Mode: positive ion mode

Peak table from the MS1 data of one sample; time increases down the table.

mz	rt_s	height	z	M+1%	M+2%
372.241	306	1.9e1	-	-	-
537.235	306	1.8e1	-	-	-
158.968	307	6.1e1	-	-	-
551.187	307	4.6e1	-	-	-
553.280	308	5.9e1	-	-	-
191.145	308	4.1e1	-	-	-
875.281	308	2.1e1	-	-	-
774.215	309	2.7e1	-	-	-
717.213	309	1.1e1	-	-	-
609.183	310	3.3e1	-	-	-
155.000	310	3.0e1	-	-	-
336.194	311	4.6e1	-	-	-
601.177	312	3.7e1	-	-	-
478.289	312	1.6e1	-	-	-
115.970	312	1.1e1	-	-	-
655.201	312	3.8e1	-	-	-
102.094	312	2.1e1	-	-	-
158.007	313	1.6e1	-	-	-
772.216	313	3.5e1	-	-	-
357.140	313	3.5e1	-	-	-
509.153	313	2.0e1	-	-	-
209.158	314	4.4e1	-	-	-
105.036	314	4.1e1	-	-	-
801.242	314	3.4e1	-	-	-
401.165	314	3.1e1	-	-	-
778.277	314	2.6e1	-	-	-
843.182	315	2.2e1	-	-	-
158.005	315	1.5e1	-	-	-
858.193	316	3.2e1	-	-	-
1351.338	316	4.0e1	-	-	-
773.224	316	1.1e1	-	-	-
112.016	317	1.5e1	-	-	-
589.103	317	3.2e1	-	-	-
330.075	317	1.5e1	-	-	-
989.011	318	2.3e1	-	-	-
155.006	318	2.1e1	-	-	-
1533.327	318	2.0e1	-	-	-
522.257	318	5.9e1	1	28	-
1041.198	318	2.7e1	-	-	-
469.050	318	1.7e1	-	-	-
